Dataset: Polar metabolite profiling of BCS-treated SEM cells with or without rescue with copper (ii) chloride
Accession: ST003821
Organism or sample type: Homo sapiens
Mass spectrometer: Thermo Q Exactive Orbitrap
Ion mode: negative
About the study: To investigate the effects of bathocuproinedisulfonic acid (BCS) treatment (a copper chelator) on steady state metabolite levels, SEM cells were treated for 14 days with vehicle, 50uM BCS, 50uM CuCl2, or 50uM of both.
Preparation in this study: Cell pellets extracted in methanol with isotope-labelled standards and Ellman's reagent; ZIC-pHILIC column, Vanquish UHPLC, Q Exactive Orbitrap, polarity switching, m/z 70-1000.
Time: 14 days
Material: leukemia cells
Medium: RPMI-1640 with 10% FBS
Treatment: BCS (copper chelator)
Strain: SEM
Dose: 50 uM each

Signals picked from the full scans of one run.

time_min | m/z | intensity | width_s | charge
12.77 | 201.041 | 1.0e5 | 18 | -
12.79 | 255.015 | 2.1e5 | 14 | 1
12.80 | 357.047 | 6.4e5 | 23 | 1
12.80 | 209.009 | 2.6e5 | 17 | -
12.82 | 313.057 | 2.6e5 | 24 | 1
12.83 | 219.015 | 2.0e5 | 12 | -
12.83 | 545.065 | 1.2e5 | 17 | 1
12.88 | 169.014 | 1.2e5 | 56 | -
12.88 | 297.883 | 1.0e5 | 26 | -
12.90 | 251.974 | 1.8e5 | 20 | -
12.93 | 116.983 | 1.5e6 | 23 | -
12.93 | 276.932 | 1.9e5 | 278 | -
12.95 | 197.009 | 3.0e5 | 17 | -
12.95 | 236.020 | 1.3e5 | 10 | 1
13.00 | 189.004 | 7.3e5 | 12 | 1
13.02 | 233.030 | 3.6e5 | 14 | -
13.03 | 353.037 | 3.4e5 | 12 | 1
13.03 | 145.014 | 1.9e5 | 20 | -
13.03 | 250.966 | 1.3e5 | 18 | -
13.05 | 381.032 | 8.6e5 | 12 | 1
13.05 | 375.058 | 3.4e5 | 25 | 1
13.08 | 271.010 | 3.2e5 | 13 | 1
13.08 | 242.873 | 1.5e5 | 26 | -
13.08 | 162.894 | 1.1e5 | 28 | -
13.11 | 237.871 | 2.6e5 | 25 | -
13.11 | 309.047 | 2.3e5 | 15 | 1
13.11 | 236.871 | 1.4e5 | 26 | -
13.11 | 559.933 | 1.2e5 | 16 | 1
13.13 | 543.952 | 9.8e5 | 15 | 1
13.13 | 240.871 | 3.7e5 | 27 | -
13.13 | 238.870 | 2.8e5 | 24 | -
13.13 | 234.872 | 2.3e5 | 25 | -
13.13 | 565.937 | 1.9e5 | 16 | -
13.13 | 442.017 | 1.9e5 | 17 | 1
13.13 | 239.872 | 1.6e5 | 24 | -
13.13 | 574.907 | 1.3e5 | 20 | -
13.13 | 331.031 | 1.1e5 | 33 | -
13.15 | 273.025 | 4.3e5 | 13 | -
13.15 | 345.047 | 1.6e5 | 21 | -
13.15 | 243.015 | 1.3e5 | 20 | -
13.16 | 271.473 | 3.7e5 | 15 | 2
13.16 | 405.068 | 1.1e5 | 22 | 1
13.18 | 166.054 | 6.0e5 | 17 | -
13.18 | 579.029 | 1.7e5 | 9 | 1
13.18 | 198.004 | 1.7e5 | 81 | 1
13.18 | 135.971 | 1.0e5 | 172 | -
13.21 | 231.015 | 9.2e5 | 12 | 1
13.21 | 159.030 | 7.3e5 | 12 | 1
13.21 | 189.041 | 2.5e5 | 12 | -
13.21 | 229.959 | 1.8e5 | 23 | -
13.21 | 220.936 | 1.0e5 | 25 | -
13.21 | 124.988 | 9.9e4 | 28 | -
13.23 | 261.025 | 5.1e5 | 12 | -
13.23 | 245.030 | 2.5e5 | 14 | -
13.26 | 313.998 | 3.6e5 | 12 | 1
13.26 | 187.966 | 1.1e5 | 14 | -
13.30 | 375.105 | 1.4e5 | 10 | 1
13.31 | 227.020 | 1.4e5 | 21 | -
13.31 | 151.004 | 1.3e5 | 14 | -
13.33 | 203.020 | 1.3e5 | 14 | -
13.36 | 255.015 | 5.2e5 | 11 | 1
13.36 | 211.025 | 1.3e5 | 14 | -
13.41 | 215.997 | 3.1e5 | 15 | -
13.41 | 257.030 | 1.9e5 | 16 | -
13.41 | 215.020 | 1.3e5 | 15 | -
13.49 | 213.004 | 2.1e5 | 12 | -
13.51 | 228.999 | 1.1e5 | 7 | -
13.51 | 220.025 | 9.5e4 | 17 | -
13.54 | 298.914 | 2.0e5 | 118 | -
13.61 | 140.983 | 6.0e5 | 14 | -
13.64 | 166.054 | 6.8e5 | 24 | -
13.64 | 193.014 | 2.2e5 | 12 | -
13.64 | 225.004 | 1.1e5 | 18 | -
13.91 | 240.051 | 2.5e5 | 9 | -
13.92 | 302.052 | 1.3e6 | 9 | 1
13.92 | 342.045 | 4.4e5 | 10 | 1
13.92 | 364.027 | 1.1e5 | 11 | -
13.97 | 157.014 | 1.4e5 | 12 | -
13.97 | 110.025 | 9.9e4 | 53 | -
14.00 | 153.113 | 3.7e5 | 21 | -
14.00 | 145.098 | 1.3e5 | 21 | -
14.10 | 259.010 | 2.0e5 | 13 | -
14.12 | 166.054 | 6.8e5 | 12 | -
14.17 | 258.921 | 3.1e5 | 312 | -
14.20 | 166.054 | 6.8e5 | 17 | -
14.28 | 222.915 | 9.7e4 | 24 | -
14.33 | 350.861 | 1.5e5 | 67 | 1
14.35 | 91.022 | 1.7e6 | 33 | -
14.40 | 116.929 | 1.7e6 | 62 | -
14.40 | 272.883 | 9.2e5 | 62 | -
14.40 | 195.906 | 5.3e5 | 55 | -
14.40 | 294.179 | 2.2e5 | 379 | -
14.40 | 273.883 | 2.1e5 | 56 | -
14.40 | 117.929 | 2.1e5 | 59 | -
14.40 | 196.903 | 1.4e5 | 61 | -
14.40 | 114.934 | 9.8e4 | 33 | -
14.43 | 236.105 | 1.4e5 | 340 | -
14.48 | 154.062 | 2.3e5 | 116 | -
14.48 | 192.912 | 1.5e5 | 64 | -
14.48 | 301.051 | 9.6e4 | 23 | -
14.50 | 163.074 | 4.7e5 | 104 | -
14.50 | 235.079 | 2.2e5 | 21 | -
14.50 | 187.071 | 1.0e5 | 24 | -
14.50 | 211.061 | 9.6e4 | 26 | -
14.52 | 369.199 | 2.4e5 | 14 | 1
14.53 | 131.083 | 1.1e6 | 21 | 1
14.53 | 195.086 | 5.9e5 | 23 | 1
14.53 | 138.094 | 4.4e5 | 20 | -
14.53 | 178.060 | 2.6e5 | 23 | -
14.53 | 379.207 | 1.9e5 | 15 | 1
14.53 | 156.078 | 1.1e5 | 21 | -
14.55 | 166.054 | 6.1e5 | 5 | -
14.58 | 91.022 | 1.7e6 | 70 | -
14.58 | 205.095 | 2.9e5 | 24 | -
14.58 | 237.125 | 1.9e5 | 372 | -
14.58 | 182.109 | 1.3e5 | 20 | -
14.58 | 233.971 | 1.3e5 | 20 | -
14.86 | 209.009 | 1.1e5 | 20 | -
14.98 | 166.054 | 6.8e5 | 40 | -
15.04 | 280.903 | 9.7e4 | 185 | -
15.09 | 381.970 | 1.7e5 | 23 | 1
15.16 | 320.896 | 1.3e5 | 96 | -
15.16 | 220.936 | 1.1e5 | 121 | -
15.24 | 252.999 | 1.1e5 | 13 | -
15.47 | 213.982 | 4.2e5 | 18 | -
15.47 | 378.988 | 2.9e5 | 15 | 1
15.60 | 173.958 | 3.2e5 | 277 | -
15.60 | 221.155 | 1.1e5 | 297 | -
15.65 | 156.943 | 2.1e5 | 310 | -
15.67 | 232.925 | 6.3e5 | 143 | -
15.67 | 310.902 | 1.8e5 | 72 | -
15.70 | 208.935 | 1.0e5 | 83 | -
15.70 | 313.931 | 9.9e4 | 38 | -
15.72 | 444.948 | 4.2e5 | 18 | 1
15.72 | 245.954 | 1.2e5 | 18 | -
15.78 | 174.955 | 2.1e5 | 286 | -
15.80 | 154.948 | 1.0e6 | 291 | -
15.90 | 89.024 | 5.0e5 | 11 | -
15.90 | 351.003 | 1.5e5 | 17 | -
15.95 | 336.899 | 1.9e5 | 89 | -
15.95 | 358.881 | 9.5e4 | 92 | -
15.98 | 166.054 | 6.8e5 | 20 | -
16.06 | 194.940 | 1.4e5 | 172 | -
16.13 | 214.984 | 1.2e5 | 14 | -
16.21 | 292.892 | 1.8e5 | 87 | -
16.21 | 467.141 | 1.5e5 | 70 | -
16.24 | 408.900 | 9.6e4 | 82 | -
16.26 | 231.975 | 3.7e5 | 17 | -
16.31 | 170.997 | 1.4e5 | 89 | -
16.31 | 155.947 | 1.0e5 | 285 | -
16.41 | 484.880 | 1.6e5 | 58 | -
16.41 | 407.902 | 1.5e5 | 97 | -
16.46 | 261.966 | 8.5e5 | 11 | 1
16.46 | 166.054 | 7.0e5 | 9 | -
16.46 | 406.903 | 7.0e5 | 120 | -
16.49 | 89.024 | 5.7e5 | 57 | -
16.54 | 91.022 | 1.6e6 | 37 | -
16.57 | 166.054 | 6.9e5 | 25 | -
16.82 | 313.931 | 1.2e5 | 49 | -
16.87 | 235.954 | 1.0e5 | 11 | -
16.98 | 166.054 | 6.6e5 | 54 | -
17.18 | 91.022 | 1.5e6 | 11 | -
17.21 | 94.993 | 4.6e5 | 90 | -
17.21 | 250.948 | 4.3e5 | 152 | -
17.26 | 328.925 | 6.0e5 | 173 | 1
17.28 | 392.864 | 1.3e5 | 143 | -
17.31 | 91.022 | 1.5e6 | 12 | -
17.31 | 101.061 | 3.9e5 | 18 | -
17.31 | 135.030 | 2.7e5 | 69 | -
17.46 | 89.024 | 5.6e5 | 178 | -
17.54 | 94.993 | 5.1e5 | 8 | -
17.72 | 172.970 | 3.1e5 | 141 | -
17.74 | 314.886 | 2.6e5 | 146 | -
17.75 | 94.993 | 5.7e5 | 12 | -
17.87 | 94.993 | 6.0e5 | 6 | -
17.90 | 154.960 | 2.2e5 | 129 | -
17.90 | 332.897 | 9.7e4 | 89 | -
18.00 | 354.879 | 1.5e5 | 63 | -
18.03 | 94.993 | 5.9e5 | 9 | -
18.05 | 254.919 | 2.4e5 | 81 | -
18.05 | 204.913 | 1.4e5 | 83 | -
18.05 | 180.958 | 1.1e5 | 210 | -
18.08 | 376.861 | 1.5e5 | 34 | -
18.13 | 101.061 | 3.8e5 | 42 | -
18.16 | 194.952 | 1.2e5 | 55 | -
18.18 | 166.054 | 5.9e5 | 20 | -
18.18 | 416.842 | 1.2e5 | 8 | -
18.18 | 169.098 | 9.6e4 | 350 | -
18.26 | 91.022 | 1.6e6 | 49 | 1
18.26 | 609.792 | 1.1e5 | 3 | -
18.31 | 895.707 | 1.5e5 | 6 | -
18.33 | 825.064 | 1.6e5 | 7 | -
18.33 | 838.398 | 1.5e5 | 4 | -
18.33 | 873.717 | 1.3e5 | 6 | -
18.33 | 93.001 | 1.0e5 | 352 | -
18.36 | 82.974 | 3.7e5 | 7 | -
18.36 | 979.349 | 2.1e5 | 4 | -
18.36 | 860.387 | 1.9e5 | 7 | -
18.36 | 134.986 | 1.6e5 | 13 | -
18.36 | 898.210 | 1.3e5 | 6 | -
18.36 | 155.071 | 1.1e5 | 456 | -
18.38 | 75.009 | 2.0e6 | 28 | -
18.38 | 803.074 | 2.0e5 | 7 | -
18.38 | 246.930 | 1.4e5 | 6 | -
18.38 | 118.041 | 1.1e5 | 347 | -
18.38 | 200.174 | 1.0e5 | 20 | -
18.38 | 153.092 | 9.7e4 | 6 | -
18.41 | 878.214 | 2.9e5 | 9 | -
18.41 | 91.639 | 2.2e5 | 6 | -
18.41 | 838.731 | 1.5e5 | 9 | -
18.41 | 241.144 | 1.3e5 | 6 | -
18.43 | 91.022 | 1.9e6 | 29 | -
18.46 | 754.421 | 3.1e5 | 4 | -
18.46 | 412.886 | 2.3e5 | 25 | -
18.46 | 374.889 | 2.1e5 | 8 | -
18.46 | 102.990 | 1.8e5 | 10 | -
18.46 | 226.018 | 1.7e5 | 25 | -
18.46 | 350.870 | 1.6e5 | 13 | -
18.46 | 386.881 | 1.5e5 | 6 | -
18.46 | 188.871 | 1.2e5 | 7 | -
18.46 | 230.947 | 9.7e4 | 7 | -
18.46 | 416.945 | 9.6e4 | 7 | -
18.46 | 297.914 | 9.6e4 | 15 | -
18.47 | 237.932 | 7.2e5 | 22 | -
18.47 | 401.081 | 1.5e5 | 6 | -
18.48 | 228.943 | 7.2e5 | 13 | -
18.48 | 983.678 | 6.8e5 | 15 | -
18.48 | 91.639 | 3.7e5 | 6 | -
18.48 | 163.113 | 2.2e5 | 13 | -
18.48 | 567.831 | 1.5e5 | 15 | -
18.48 | 262.907 | 1.5e5 | 10 | -
18.48 | 595.819 | 1.3e5 | 13 | -
18.48 | 269.249 | 1.1e5 | 10 | -
18.50 | 588.836 | 3.1e5 | 15 | -
18.50 | 416.899 | 1.2e6 | 20 | -
18.50 | 802.741 | 1.1e6 | 32 | -
18.50 | 189.943 | 9.7e5 | 26 | -
18.50 | 82.975 | 9.1e5 | 10 | -
18.50 | 767.418 | 7.6e5 | 23 | -
18.50 | 547.828 | 5.8e5 | 19 | -
18.50 | 548.828 | 5.2e5 | 13 | -
18.50 | 468.855 | 4.6e5 | 18 | -
18.50 | 334.880 | 4.6e5 | 7 | -
18.50 | 378.886 | 3.8e5 | 9 | -
18.50 | 522.863 | 3.7e5 | 18 | -
18.50 | 124.972 | 3.5e5 | 20 | -
18.50 | 449.861 | 3.3e5 | 18 | -
18.50 | 944.027 | 2.9e5 | 18 | -
18.50 | 71.011 | 2.4e5 | 12 | -
18.50 | 315.402 | 2.4e5 | 7 | -
18.50 | 168.012 | 2.0e5 | 7 | -
18.50 | 419.866 | 2.0e5 | 6 | -
18.50 | 438.865 | 2.0e5 | 25 | -
18.50 | 417.862 | 1.9e5 | 18 | -
18.50 | 646.789 | 1.9e5 | 14 | -
18.50 | 180.970 | 1.6e5 | 7 | -
18.50 | 392.856 | 1.5e5 | 13 | -
18.50 | 359.891 | 1.4e5 | 4 | -
18.50 | 655.292 | 1.3e5 | 15 | -
18.50 | 690.278 | 1.1e5 | 6 | -
18.50 | 373.885 | 9.7e4 | 9 | -
18.52 | 652.791 | 1.8e6 | 18 | 1
18.52 | 507.835 | 1.1e6 | 19 | -
18.52 | 400.912 | 2.9e5 | 20 | -
18.52 | 334.938 | 2.5e5 | 18 | -
18.52 | 454.352 | 2.1e5 | 16 | -
18.52 | 555.827 | 1.8e5 | 16 | -
18.53 | 484.850 | 1.6e6 | 21 | 1
18.53 | 336.901 | 1.4e6 | 19 | -
18.53 | 526.828 | 1.3e6 | 13 | 1
18.53 | 613.803 | 1.2e6 | 19 | 1
18.53 | 190.955 | 1.1e6 | 26 | -
18.53 | 296.920 | 9.9e5 | 20 | -
18.53 | 343.897 | 8.9e5 | 20 | -
18.53 | 203.987 | 8.6e5 | 28 | -
18.53 | 732.094 | 7.6e5 | 15 | -
18.53 | 666.282 | 6.7e5 | 18 | 2
18.53 | 633.297 | 6.7e5 | 13 | -
18.53 | 269.928 | 6.1e5 | 22 | -
18.53 | 190.944 | 5.8e5 | 20 | -
18.53 | 895.374 | 4.9e5 | 23 | -
18.53 | 970.688 | 4.8e5 | 20 | -
18.53 | 898.210 | 4.7e5 | 10 | -
18.53 | 845.230 | 4.6e5 | 10 | -
18.53 | 270.928 | 4.5e5 | 20 | -
18.53 | 156.955 | 4.0e5 | 18 | -
18.53 | 79.865 | 3.0e5 | 7 | -
18.53 | 186.972 | 2.7e5 | 19 | -
18.53 | 489.853 | 2.6e5 | 15 | -
18.53 | 352.863 | 2.2e5 | 9 | -
18.53 | 683.778 | 2.1e5 | 15 | -
18.53 | 673.798 | 2.1e5 | 9 | -
18.53 | 79.865 | 2.0e5 | 9 | -
18.53 | 222.915 | 1.9e5 | 10 | -
18.53 | 73.978 | 1.8e5 | 12 | -
18.53 | 574.822 | 1.6e5 | 6 | -
18.53 | 388.887 | 1.5e5 | 10 | -
18.53 | 684.113 | 1.1e5 | 12 | -
18.55 | 400.923 | 3.3e5 | 20 | -
18.55 | 400.813 | 3.1e5 | 20 | -
18.55 | 401.370 | 1.8e6 | 16 | -
18.55 | 310.935 | 1.8e6 | 19 | -
18.55 | 171.960 | 1.2e6 | 26 | -
18.55 | 897.709 | 1.1e6 | 23 | -
18.55 | 256.927 | 1.1e6 | 23 | -
18.55 | 295.405 | 8.4e5 | 12 | -
18.55 | 864.723 | 6.0e5 | 19 | -
18.55 | 303.909 | 5.2e5 | 7 | -
18.55 | 760.758 | 4.0e5 | 9 | -
18.55 | 266.929 | 3.9e5 | 37 | -
18.55 | 314.919 | 3.4e5 | 23 | -
18.55 | 478.857 | 2.5e5 | 26 | -
18.55 | 154.994 | 2.2e5 | 10 | -
18.55 | 286.890 | 2.2e5 | 20 | -
18.55 | 384.876 | 2.0e5 | 19 | -
18.55 | 115.001 | 2.0e5 | 19 | -
18.55 | 129.019 | 1.9e5 | 15 | -
18.55 | 335.398 | 1.7e5 | 15 | -
18.55 | 394.851 | 1.6e5 | 11 | -
18.55 | 637.296 | 1.6e5 | 6 | -
18.55 | 76.200 | 1.6e5 | 10 | -
18.55 | 866.724 | 1.6e5 | 7 | -
18.55 | 293.919 | 1.5e5 | 11 | -
18.55 | 481.888 | 1.3e5 | 12 | -
18.55 | 243.979 | 1.3e5 | 11 | -
18.57 | 579.812 | 2.0e6 | 18 | 1
18.57 | 348.388 | 1.9e6 | 18 | 1
18.57 | 230.936 | 1.8e6 | 23 | -
18.57 | 368.384 | 1.8e6 | 16 | -
18.57 | 613.301 | 7.0e5 | 16 | -
18.57 | 228.913 | 1.9e5 | 23 | -
18.57 | 620.814 | 1.7e5 | 13 | -
18.58 | 791.744 | 2.0e6 | 22 | 1
18.58 | 453.850 | 1.9e6 | 18 | -
18.58 | 844.728 | 1.7e6 | 19 | -
18.58 | 80.012 | 1.6e6 | 18 | -
18.58 | 376.907 | 1.5e6 | 19 | -
18.58 | 908.711 | 1.3e6 | 20 | -
18.58 | 442.865 | 9.6e5 | 19 | -
18.58 | 362.891 | 9.2e5 | 19 | -
18.58 | 182.989 | 8.3e5 | 26 | -
18.58 | 719.266 | 8.1e5 | 16 | 2
18.58 | 754.088 | 7.9e5 | 22 | -
18.58 | 560.317 | 7.4e5 | 13 | 2
18.58 | 654.790 | 7.3e5 | 15 | -
18.58 | 508.836 | 6.3e5 | 16 | -
18.58 | 402.884 | 5.4e5 | 22 | -
18.58 | 772.250 | 5.4e5 | 23 | 2
18.58 | 792.245 | 5.3e5 | 19 | 2
18.58 | 389.877 | 4.9e5 | 12 | -
18.58 | 163.015 | 4.6e5 | 23 | -
18.58 | 580.313 | 4.0e5 | 9 | 2
18.58 | 372.894 | 3.8e5 | 30 | -
18.58 | 696.776 | 3.8e5 | 14 | -
18.58 | 408.884 | 3.6e5 | 11 | -
18.58 | 633.798 | 3.5e5 | 18 | -
18.58 | 168.973 | 3.0e5 | 23 | -
18.58 | 420.864 | 2.2e5 | 6 | -
18.58 | 590.815 | 1.9e5 | 16 | -
18.58 | 333.899 | 1.7e5 | 16 | -
18.58 | 294.769 | 1.6e5 | 19 | -
18.58 | 400.654 | 1.6e5 | 16 | -
18.58 | 474.847 | 1.3e5 | 7 | -
18.58 | 98.025 | 1.2e5 | 6 | -
18.60 | 482.871 | 8.0e5 | 19 | -
18.60 | 375.923 | 2.7e5 | 18 | -
18.60 | 294.876 | 1.8e5 | 23 | -
18.60 | 277.925 | 1.5e6 | 23 | -
18.60 | 269.958 | 1.4e6 | 23 | -
18.60 | 789.408 | 9.3e5 | 22 | -
18.60 | 309.951 | 9.1e5 | 22 | -
18.60 | 950.694 | 8.3e5 | 13 | -
18.60 | 162.954 | 8.2e5 | 23 | -
18.60 | 228.922 | 8.1e5 | 23 | -
18.60 | 82.975 | 7.7e5 | 13 | -
18.60 | 686.281 | 6.5e5 | 15 | 2
18.60 | 480.852 | 5.7e5 | 16 | -
18.60 | 207.953 | 5.6e5 | 23 | -
18.60 | 931.697 | 5.4e5 | 15 | -
18.60 | 176.976 | 5.2e5 | 25 | -
18.60 | 683.443 | 4.6e5 | 22 | -
18.60 | 145.983 | 4.5e5 | 29 | -
18.60 | 91.639 | 4.0e5 | 6 | -
18.60 | 208.954 | 3.7e5 | 18 | -
18.60 | 180.926 | 3.4e5 | 26 | -
18.60 | 162.969 | 3.1e5 | 18 | -
18.60 | 228.947 | 2.8e5 | 16 | -
18.60 | 99.006 | 2.7e5 | 19 | -
18.60 | 439.863 | 2.4e5 | 19 | -
18.60 | 142.982 | 2.3e5 | 15 | -
18.60 | 232.925 | 2.2e5 | 9 | -
18.60 | 244.906 | 2.1e5 | 10 | -
18.60 | 401.081 | 1.8e5 | 10 | -
18.60 | 122.931 | 1.8e5 | 22 | -
18.60 | 692.785 | 1.5e5 | 13 | -
18.60 | 295.038 | 1.5e5 | 21 | -
18.60 | 242.947 | 1.4e5 | 8 | -
18.60 | 230.947 | 1.4e5 | 13 | -
18.60 | 85.752 | 1.4e5 | 13 | -
18.60 | 315.901 | 1.3e5 | 6 | -
